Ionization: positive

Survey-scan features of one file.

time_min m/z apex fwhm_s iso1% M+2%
3.02 151.033 9.1e3 4 - -
3.02 280.096 7.1e3 1 - -
3.02 216.952 5.6e3 2 - -
3.02 229.144 4.3e3 2 - -
3.02 508.026 2.0e4 2 - -
3.02 507.776 1.7e4 2 69 -
3.02 563.536 1.4e4 2 - -
3.02 496.614 1.1e4 2 50 -
3.02 617.589 9.3e3 2 - -
3.02 501.598 7.8e3 2 - -
3.02 751.377 5.4e3 2 - -
3.02 750.709 5.2e3 2 - -
3.02 743.908 4.9e3 2 - -
3.02 508.528 4.7e3 2 - -
3.02 177.953 4.7e3 3 - -
3.02 346.168 4.5e3 2 - -
3.02 502.273 4.3e3 3 - -
3.03 517.752 2.0e4 2 - -
3.03 874.396 1.5e4 2 44 -
3.03 456.674 1.4e4 2 - -
3.03 531.749 1.4e4 2 54 -
3.03 345.503 1.3e4 2 48 -
3.03 563.293 1.2e4 2 78 -
3.03 652.028 9.7e3 2 105 -
3.03 676.696 5.6e3 2 140 -
3.03 604.291 4.8e3 4 - -
3.03 520.761 4.7e3 2 - -
3.03 522.307 4.1e3 3 - -
3.03 564.038 4.0e3 2 - -
3.03 783.852 1.9e4 3 74 -
3.03 498.776 1.3e4 2 58 -
3.03 518.247 9.8e3 3 - -
3.03 523.305 8.1e3 3 79 -
3.03 471.256 7.9e3 2 - -
3.03 509.765 7.7e3 3 72 -
3.03 535.556 7.4e3 3 79 -
3.03 472.768 7.2e3 3 59 -
3.03 496.734 4.4e3 2 - -
3.04 482.229 1.7e4 3 48 -
3.04 553.949 1.2e4 2 92 -
3.04 925.512 9.1e3 1 40 -
3.04 463.258 1.0e4 3 65 -
3.04 650.818 7.5e3 2 79 -
3.04 321.821 5.8e3 2 50 -
3.04 474.745 4.5e3 2 - -
3.05 444.219 1.1e4 2 82 -
3.05 601.830 7.0e3 2 65 -
3.05 431.894 5.8e3 2 - -
3.05 665.818 5.6e3 2 - -
3.05 231.907 4.8e3 8 - -
3.05 665.345 4.0e3 4 - -
3.05 678.865 9.1e3 2 72 -
3.05 418.727 7.8e3 2 46 -
3.05 817.839 4.6e3 2 - -
3.05 650.577 4.4e3 2 - -
3.05 657.841 4.2e3 2 - -
3.06 798.872 1.5e4 2 87 -
3.06 647.841 1.1e4 3 45 -
3.06 790.886 8.8e3 2 78 -
3.06 772.918 6.6e3 2 84 -
3.06 514.270 6.5e3 2 - -
3.06 360.211 6.4e3 2 - -
3.06 527.925 6.1e3 2 143 -
3.06 859.427 5.6e3 2 62 -
3.06 527.761 5.1e3 2 - -
3.06 757.058 4.8e3 2 - -
3.06 645.078 1.5e4 2 48 -
3.06 539.790 1.4e4 2 - -
3.06 646.581 1.3e4 2 104 -
3.06 644.828 1.0e4 2 114 -
3.06 719.378 8.4e3 2 78 -
3.06 503.277 6.7e3 1 - -
3.06 689.362 6.4e3 2 42 -
3.06 395.946 4.6e3 2 - -
3.06 656.319 4.6e3 3 - -
3.06 861.766 4.5e3 2 122 -
3.06 549.286 4.3e3 1 - -
3.07 540.042 1.6e4 2 - -
3.07 408.213 7.6e3 3 - -
3.07 689.113 7.4e3 2 86 -
3.07 551.496 7.4e3 3 - -
3.07 860.101 5.9e3 2 - -
3.07 139.987 5.8e3 47 - -
3.07 794.345 5.1e3 1 - -
3.07 552.095 4.2e3 2 - -
3.07 550.631 4.1e3 1 - -
3.08 592.049 1.1e4 1 - -
3.08 810.766 1.1e4 2 123 -
3.08 609.805 1.0e4 2 - -
3.08 609.558 8.5e3 2 95 -
3.08 592.293 7.5e3 3 - -
3.08 571.263 5.3e3 2 66 -
3.08 603.925 4.4e3 2 - -
3.08 698.360 4.2e3 2 - -
3.08 699.363 4.0e3 3 - -
3.08 481.234 2.6e4 2 68 -
3.08 797.447 2.4e4 2 39 -
3.08 418.202 2.4e4 2 44 -
3.08 471.253 1.2e4 2 - -
3.08 427.731 1.1e4 3 - -
3.08 536.249 9.6e3 2 90 -
3.08 505.768 8.7e3 2 - -
3.08 721.345 6.9e3 2 - -
3.08 399.231 6.6e3 2 - -
3.08 725.046 6.3e3 3 138 -
3.08 503.908 6.3e3 2 - -
3.08 410.212 4.9e3 3 50 -
3.08 853.946 4.7e3 2 - -
3.08 737.900 4.6e3 2 - -
3.08 673.737 4.4e3 2 - -
3.09 491.259 2.6e4 2 89 -
3.09 834.977 1.4e4 2 85 -
3.09 736.879 1.3e4 2 77 -
3.09 427.482 1.2e4 3 48 -
3.09 504.234 6.2e3 3 - -
3.09 236.999 4.8e3 24 - -
3.09 504.577 4.1e3 1 - -
3.09 569.635 1.1e4 2 92 -
3.09 389.689 7.5e3 3 - -
3.09 627.670 6.6e3 3 69 -
3.09 652.407 6.4e3 2 - -
3.09 611.826 6.4e3 3 - -
3.09 570.302 6.3e3 2 - -
3.09 611.572 5.0e3 2 - -
3.09 479.280 4.0e3 2 - -
3.10 723.368 1.1e4 3 70 -
3.10 541.285 8.3e3 2 79 -
3.10 819.440 6.5e3 3 48 -
3.10 740.428 5.2e3 2 - -
3.10 854.463 4.5e3 3 - -
3.10 564.314 4.1e3 3 - -
3.10 551.950 1.8e4 2 14 -
3.10 522.513 1.4e4 2 71 -
3.10 522.757 1.4e4 2 41 -
3.10 723.036 9.6e3 2 119 -
3.10 552.617 8.4e3 2 - -
3.10 696.678 8.3e3 2 65 -
3.10 590.820 6.5e3 2 - -
3.10 827.410 4.9e3 2 79 -
3.10 619.704 4.8e3 2 - -
3.10 609.978 4.6e3 2 142 -
3.10 591.314 4.2e3 3 - -
3.10 618.337 4.1e3 2 - -
3.11 451.768 9.2e3 2 - -
3.11 414.214 8.0e3 2 - -
3.11 787.420 7.8e3 3 73 -
3.11 414.464 6.8e3 2 - -
3.11 459.751 5.7e3 2 - -
3.11 827.922 5.5e3 2 70 -
3.11 787.095 5.4e3 2 - -
3.11 745.320 4.8e3 3 100 -
3.11 530.949 4.2e3 2 - -
3.11 795.425 4.0e3 3 - -
3.11 497.212 1.8e4 2 71 -
3.11 243.206 1.2e4 2 - -
3.11 612.070 6.7e3 2 - -
3.11 639.815 5.4e3 2 84 -
3.11 587.308 5.0e3 2 - -
3.11 484.896 4.0e3 2 - -
3.12 611.814 4.3e3 2 - -
3.12 473.202 4.1e3 2 - -
3.12 120.079 4.0e3 3 - -
3.12 327.159 1.8e4 2 31 -
3.12 680.357 1.8e4 2 33 -
3.12 506.517 1.2e4 2 - -
3.12 506.265 1.0e4 3 76 -
3.12 245.086 9.0e3 2 - -
3.12 962.489 8.9e3 2 49 -
3.12 470.983 8.1e3 2 - -
3.12 556.327 7.1e3 2 79 -
3.12 984.472 6.4e3 2 - -
3.12 482.249 5.5e3 2 51 -
3.12 674.683 5.1e3 2 119 -
3.12 453.264 4.1e3 2 86 -
3.12 553.325 4.0e3 2 - -
3.12 712.423 4.0e3 1 - -
3.13 489.733 2.5e4 2 66 -
3.13 501.285 1.2e4 2 88 -
3.13 655.886 1.0e4 2 89 -
3.13 422.550 9.8e3 2 79 -
3.13 279.092 8.2e3 6 - -
3.13 751.924 5.5e3 2 - -
3.13 585.842 4.3e3 2 62 -
3.13 751.408 5.8e3 2 - -
3.13 913.424 4.6e3 2 - -
3.13 403.682 4.6e3 1 - -
3.13 913.222 4.0e3 1 - -
3.14 526.316 1.3e4 2 - -
3.14 535.800 4.7e3 1 - -
3.14 701.078 1.2e4 2 136 -
3.14 273.166 1.1e4 4 - -
3.14 526.063 1.1e4 2 96 -
3.14 255.942 9.8e3 2 - -
3.14 184.004 9.3e3 2 - -
3.14 692.865 5.4e3 2 78 -
3.14 696.441 4.2e3 2 - -
3.15 724.344 1.4e4 2 80 -
3.15 612.324 8.9e3 4 66 -
3.15 279.089 8.5e3 3 - -
3.15 713.426 5.9e3 3 - -
3.15 725.360 5.5e3 1 - -
3.15 495.880 5.3e3 2 - -
3.15 177.954 4.6e3 14 - -
3.15 562.510 9.8e3 2 - -
3.15 229.139 9.7e3 5 - -
3.15 521.017 9.6e3 3 47 -
3.15 622.950 8.6e3 2 95 -
3.15 702.630 7.9e3 2 50 -
3.15 702.375 6.5e3 3 106 -
3.15 550.322 5.4e3 3 - -
3.15 697.548 5.3e3 2 - -
3.15 562.702 4.8e3 2 - -
3.15 237.002 4.4e3 3 - -
3.15 697.753 4.1e3 2 - -
3.16 572.831 2.3e4 2 67 -
3.16 549.312 2.1e4 2 53 -
3.16 239.088 1.5e4 3 - -
3.16 562.305 1.3e4 3 - -
3.16 520.773 1.1e4 2 71 -
3.16 694.022 7.2e3 3 120 -
3.16 231.904 4.8e3 3 - -
3.16 379.196 4.7e3 2 - -
3.16 406.431 4.4e3 2 - -
3.16 591.808 4.2e3 2 - -
3.16 521.024 1.1e4 2 39 -
3.16 735.385 7.6e3 3 48 29
3.16 394.871 7.0e3 2 65 -
3.16 217.107 6.2e3 3 - -
3.16 840.452 4.8e3 2 58 -
3.17 551.529 1.2e4 3 - -
3.17 551.281 1.1e4 2 81 -
3.17 358.711 9.7e3 2 34 -
3.17 734.699 9.0e3 3 125 -
3.17 759.404 5.5e3 3 - -
3.17 745.887 5.3e3 3 - -
3.17 596.904 5.1e3 2 - -
3.17 597.102 4.9e3 2 - -
3.17 744.365 4.0e3 2 85 -
3.17 535.622 1.3e4 2 83 -
3.17 204.104 9.9e3 2 - -
3.17 541.280 6.7e3 2 - -
3.17 735.703 4.1e3 2 - -
3.17 565.296 4.0e3 3 - -
3.18 464.283 7.0e3 2 48 -
3.18 241.105 6.5e3 1 - -
3.18 530.309 4.7e3 2 - -
3.18 561.026 4.0e3 3 - -
3.19 477.304 1.6e4 2 53 -
3.19 569.949 7.6e3 3 - -
3.19 673.352 5.2e3 4 - -
3.20 486.026 6.2e3 3 - -
3.20 485.779 6.2e3 3 73 -
3.20 188.068 4.0e3 3 - -
3.21 566.256 6.3e3 2 - -
3.21 930.709 5.6e3 2 - -
3.21 834.450 5.6e3 3 94 -
3.21 711.029 4.5e3 1 - -
3.21 671.045 4.4e3 2 102 -
3.21 534.548 4.3e3 2 - -
3.21 930.546 4.2e3 2 109 -
3.21 298.039 4.2e3 7 - -
3.21 273.955 4.0e3 8 - -
3.21 503.788 1.0e4 2 - -
3.21 458.206 9.3e3 3 57 -
3.21 657.330 6.7e3 2 - -
3.21 605.306 5.2e3 4 - -
3.21 147.037 4.3e3 6 - -
3.22 598.828 1.5e4 2 57 -
3.22 503.535 9.1e3 2 76 -
3.22 617.805 5.7e3 2 86 -
3.22 609.815 5.5e3 2 - -
3.22 272.933 6.9e3 32 - -
3.22 412.205 6.3e3 2 - -
3.22 239.966 6.1e3 10 - -
3.22 231.907 5.7e3 4 - -
3.23 647.336 7.3e3 3 - -
3.23 553.878 5.5e3 3 - -
3.23 593.312 4.1e3 1 110 -
3.23 646.326 2.5e4 2 117 -
3.23 861.425 9.8e3 2 135 -
3.23 255.942 9.7e3 2 - -
3.23 553.675 7.4e3 3 - -
3.23 517.663 6.8e3 2 - -
3.23 584.313 5.0e3 2 - -
3.23 476.031 4.9e3 2 - -
3.23 691.842 4.7e3 3 91 -
3.23 517.866 4.3e3 2 - -
3.24 517.465 8.9e3 2 - -
3.24 561.303 7.3e3 2 - -
3.24 517.261 6.5e3 2 - -
3.24 655.809 5.5e3 2 95 -
3.24 708.073 5.2e3 1 130 -
3.24 743.671 4.3e3 2 - -
3.25 645.594 7.5e3 2 40 -
3.25 645.342 6.8e3 3 98 -
3.25 688.348 5.5e3 3 - -
3.25 546.058 4.4e3 2 - -
3.25 560.056 4.3e3 2 - -
3.25 860.789 4.3e3 3 - -
3.25 555.042 4.3e3 2 - -
3.25 739.390 4.0e3 5 83 -
3.25 545.555 1.5e4 2 - -
3.25 545.804 1.0e4 2 - -
3.25 726.732 9.4e3 2 131 -
3.25 688.595 4.6e3 2 - -
3.25 554.794 4.0e3 2 - -
3.26 215.048 2.0e4 2 - -
3.26 411.003 1.3e4 2 19 -
3.26 633.338 1.3e4 3 60 -
3.26 427.883 1.0e4 2 70 -
3.26 695.758 9.6e3 2 - -
3.26 580.302 6.2e3 2 - -
3.26 389.021 5.3e3 2 - -
3.26 367.042 5.2e3 2 - -
3.26 625.648 4.4e3 2 107 -
3.26 472.023 1.6e4 3 27 -
3.26 641.328 8.5e3 3 74 -
3.26 695.963 8.3e3 3 - -
3.26 696.363 6.9e3 3 - -
3.26 695.558 5.2e3 2 - -
3.26 580.136 5.1e3 2 - -
3.26 679.364 4.8e3 3 128 -
3.27 259.203 1.8e4 2 - -
3.27 532.269 7.0e3 2 57 -
3.27 367.831 6.6e3 2 50 -
3.27 503.271 5.5e3 2 58 -
3.27 564.313 4.4e3 2 72 -
3.27 551.241 6.4e3 2 - -
3.27 606.303 5.8e3 3 71 -
3.28 903.956 6.2e3 2 94 -
3.28 613.798 5.1e3 2 - -
3.28 406.050 4.6e3 2 - -
3.28 615.629 4.1e3 2 - -
3.28 583.830 1.3e4 2 63 -
3.28 616.807 1.1e4 2 70 -
3.28 602.804 9.8e3 3 91 -
3.28 605.813 5.6e3 2 - -
3.28 553.780 5.2e3 3 - -
3.28 793.429 4.6e3 3 - -
3.28 794.103 4.6e3 2 - -
3.28 402.539 4.6e3 2 - -
3.28 514.766 4.4e3 1 - -
3.29 516.301 1.4e4 2 25 -
3.29 644.357 1.1e4 2 - -
3.29 581.284 1.1e4 2 57 -
3.29 631.339 1.0e4 2 - -
3.29 641.813 9.8e3 2 75 -
3.29 378.526 7.1e3 2 - -
3.29 631.090 7.0e3 2 97 -
3.29 440.859 6.2e3 2 - -
3.29 341.658 5.0e3 2 - -
3.29 559.800 4.8e3 2 - -
3.30 718.157 1.7e4 2 - -
3.30 548.312 1.3e4 2 63 -
3.30 567.284 1.0e4 2 64 -
3.30 717.903 9.9e3 2 125 -
3.30 464.537 8.3e3 2 77 -
3.30 203.063 8.3e3 4 - -
3.30 570.288 5.4e3 2 - -
3.30 957.202 4.4e3 2 - -
3.30 550.629 1.1e4 2 96 -
3.30 491.308 6.1e3 2 - -
3.30 315.077 4.7e3 2 - -
3.31 425.627 1.2e4 2 37 -
3.31 774.350 1.2e4 2 35 -
3.31 255.945 1.0e4 5 - -
3.31 471.943 8.7e3 2 90 -
3.31 796.332 7.5e3 2 - -
3.31 656.582 7.3e3 3 - -
3.31 643.260 7.1e3 2 - -
3.31 656.332 6.8e3 2 107 -
3.31 398.662 6.4e3 2 - -
3.31 649.327 5.5e3 2 63 -
3.31 417.637 4.1e3 2 - -
3.31 736.386 5.7e3 3 65 -
3.31 786.139 5.0e3 2 - -
3.31 786.359 4.0e3 3 - -
3.32 811.451 1.2e4 2 39 -
3.32 425.207 8.1e3 4 - -
3.32 847.418 7.0e3 2 - -
3.32 452.954 6.0e3 2 - -
3.32 666.856 5.9e3 2 71 -
3.32 785.942 5.9e3 1 - -
3.32 847.159 5.7e3 2 - -
3.32 719.377 5.0e3 2 - -
3.32 576.321 4.7e3 2 63 -
3.32 406.232 4.2e3 2 - -
3.32 745.761 4.0e3 3 - -
3.32 758.568 4.0e3 12 - -
3.32 705.564 1.4e4 4 - -
3.32 766.702 1.2e4 4 - -
3.32 906.103 7.5e3 3 - -
3.32 712.370 7.5e3 3 - -
3.32 285.131 7.5e3 2 - -
3.32 870.009 6.8e3 2 - -
3.32 849.967 6.5e3 3 - -
3.32 869.810 6.3e3 2 - -
3.32 725.014 6.3e3 3 - -
3.32 719.386 5.4e3 2 78 -
3.32 575.994 5.4e3 3 - -
